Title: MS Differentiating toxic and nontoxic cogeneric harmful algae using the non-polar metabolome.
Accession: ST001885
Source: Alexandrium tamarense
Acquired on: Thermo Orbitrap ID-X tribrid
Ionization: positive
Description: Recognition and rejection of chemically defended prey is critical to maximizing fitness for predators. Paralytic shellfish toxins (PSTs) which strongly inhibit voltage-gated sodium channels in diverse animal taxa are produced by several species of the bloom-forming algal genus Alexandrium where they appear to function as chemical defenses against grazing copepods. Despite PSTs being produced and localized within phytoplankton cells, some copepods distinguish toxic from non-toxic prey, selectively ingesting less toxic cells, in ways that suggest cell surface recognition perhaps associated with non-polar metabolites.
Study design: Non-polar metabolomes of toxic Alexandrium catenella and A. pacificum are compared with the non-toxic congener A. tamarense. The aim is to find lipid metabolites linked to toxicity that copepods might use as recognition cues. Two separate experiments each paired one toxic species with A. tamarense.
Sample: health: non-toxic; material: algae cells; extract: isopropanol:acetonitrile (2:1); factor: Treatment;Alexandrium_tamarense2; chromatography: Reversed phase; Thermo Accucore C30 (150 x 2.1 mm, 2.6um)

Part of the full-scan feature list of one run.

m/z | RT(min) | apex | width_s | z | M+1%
654.437 | 2.43 | 1.1e6 | 3 | 1 | 40
572.395 | 2.43 | 1.1e6 | 3 | - | -
417.334 | 2.43 | 1.1e6 | 4 | - | -
745.508 | 2.43 | 1.0e6 | 4 | - | -
507.441 | 2.43 | 1.0e6 | 6 | - | -
406.329 | 2.43 | 8.4e5 | 4 | - | -
902.614 | 2.43 | 7.2e5 | 4 | 1 | 71
395.352 | 2.44 | 2.3e6 | 4 | - | -
533.418 | 2.44 | 1.6e6 | 6 | 1 | 31
735.556 | 2.44 | 1.5e6 | 2 | - | -
628.195 | 2.44 | 1.4e6 | 3 | 1 | 32
657.455 | 2.44 | 1.4e6 | 3 | - | -
396.355 | 2.44 | 1.0e6 | 3 | - | -
730.600 | 2.44 | 9.0e5 | 3 | - | -
338.342 | 2.44 | 8.5e5 | 13 | - | -
712.590 | 2.44 | 8.1e5 | 4 | 1 | 53
481.425 | 2.45 | 2.2e6 | 7 | 1 | 27
778.502 | 2.45 | 2.1e6 | 3 | 1 | 38
503.407 | 2.45 | 2.1e6 | 5 | 1 | 36
798.573 | 2.45 | 1.4e6 | 4 | 1 | 69
482.457 | 2.45 | 1.3e6 | 7 | - | -
467.409 | 2.45 | 1.3e6 | 12 | - | -
829.542 | 2.45 | 1.1e6 | 3 | 1 | 55
543.387 | 2.45 | 8.6e5 | 2 | - | -
937.557 | 2.46 | 5.2e6 | 3 | 1 | 49
498.452 | 2.46 | 3.4e6 | 7 | 1 | 30
583.364 | 2.46 | 3.2e6 | 7 | 1 | 34
608.473 | 2.46 | 2.1e6 | 3 | 1 | 32
719.450 | 2.46 | 1.7e6 | 3 | 1 | 43
818.578 | 2.46 | 1.6e6 | 4 | 1 | 50
538.431 | 2.46 | 1.3e6 | 3 | - | -
960.633 | 2.46 | 9.8e5 | 3 | 1 | 70
613.429 | 2.46 | 9.0e5 | 3 | - | -
670.562 | 2.46 | 7.8e5 | 26 | - | -
714.494 | 2.47 | 2.3e6 | 4 | 1 | 47
568.530 | 2.47 | 1.7e6 | 9 | 1 | 43
339.326 | 2.47 | 9.0e5 | 4 | - | -
499.361 | 2.47 | 8.0e5 | 2 | - | -
702.494 | 2.47 | 7.8e5 | 5 | - | -
619.418 | 2.47 | 7.5e5 | 4 | - | -
526.483 | 2.48 | 4.0e6 | 7 | 1 | 25
704.510 | 2.48 | 3.4e6 | 3 | 1 | 47
696.526 | 2.48 | 3.1e6 | 4 | 1 | 34
664.478 | 2.48 | 2.8e6 | 3 | 1 | 41
512.467 | 2.48 | 2.7e6 | 7 | 1 | 25
904.593 | 2.48 | 2.6e6 | 6 | - | -
888.599 | 2.48 | 2.2e6 | 6 | 1 | 60
742.526 | 2.48 | 1.9e6 | 4 | 1 | 52
681.434 | 2.48 | 1.9e6 | 3 | 1 | 41
866.578 | 2.48 | 1.8e6 | 3 | 1 | 64
746.557 | 2.48 | 1.8e6 | 4 | 1 | 68
760.573 | 2.48 | 1.7e6 | 3 | 1 | 47
564.447 | 2.48 | 1.5e6 | 3 | - | -
582.509 | 2.48 | 1.5e6 | 14 | 1 | 40
554.514 | 2.48 | 1.4e6 | 7 | 1 | 35
910.556 | 2.48 | 1.1e6 | 4 | 1 | 30
409.452 | 2.49 | 2.1e6 | 3 | 1 | 35
552.499 | 2.49 | 1.1e6 | 9 | - | -
626.536 | 2.49 | 1.1e6 | 14 | - | -
656.452 | 2.49 | 1.1e6 | 6 | - | -
582.546 | 2.49 | 8.3e5 | 8 | 1 | 50
607.443 | 2.49 | 8.2e5 | 8 | - | -
682.562 | 2.49 | 7.9e5 | 29 | - | -
902.395 | 2.49 | 7.7e5 | 4 | 1 | 51
494.405 | 2.49 | 7.6e5 | 3 | - | -
484.436 | 2.50 | 2.3e6 | 8 | 1 | 32
713.462 | 2.50 | 1.7e6 | 4 | 1 | 50
496.472 | 2.50 | 1.7e6 | 9 | - | -
454.426 | 2.50 | 1.1e6 | 7 | - | -
652.551 | 2.50 | 8.4e5 | 23 | 1 | 48
656.546 | 2.50 | 8.2e5 | 23 | - | -
700.478 | 2.51 | 2.2e6 | 4 | - | -
520.421 | 2.51 | 1.1e6 | 3 | - | -
770.557 | 2.51 | 9.7e5 | 3 | - | -
648.487 | 2.51 | 7.9e5 | 8 | - | -
768.526 | 2.51 | 7.3e5 | 3 | - | -
578.409 | 2.52 | 5.1e6 | 10 | 1 | 38
409.329 | 2.52 | 3.1e6 | 3 | 1 | 27
652.500 | 2.52 | 2.8e6 | 3 | 1 | 33
404.373 | 2.52 | 2.0e6 | 3 | 1 | 30
568.494 | 2.52 | 1.9e6 | 11 | 1 | 34
596.525 | 2.52 | 1.8e6 | 11 | 1 | 45
788.567 | 2.52 | 1.8e6 | 6 | 1 | 46
425.363 | 2.52 | 1.8e6 | 9 | - | -
886.583 | 2.52 | 1.8e6 | 6 | 1 | 69
905.597 | 2.52 | 1.7e6 | 7 | 1 | 26
431.384 | 2.52 | 1.5e6 | 8 | 1 | 28
804.562 | 2.52 | 1.4e6 | 7 | 1 | 52
705.434 | 2.52 | 1.1e6 | 4 | 1 | 31
786.552 | 2.52 | 1.1e6 | 4 | 1 | 56
756.541 | 2.52 | 9.4e5 | 3 | 1 | 49
638.536 | 2.52 | 8.7e5 | 31 | - | -
510.436 | 2.52 | 7.8e5 | 3 | - | -
668.583 | 2.52 | 7.4e5 | 13 | - | -
964.650 | 2.53 | 1.4e6 | 4 | 1 | 84
317.248 | 2.53 | 1.2e6 | 3 | - | -
640.551 | 2.53 | 1.0e6 | 14 | - | -
500.374 | 2.54 | 4.5e6 | 3 | 1 | 33
566.514 | 2.54 | 1.3e6 | 8 | 1 | 39
625.425 | 2.54 | 7.7e5 | 4 | - | -
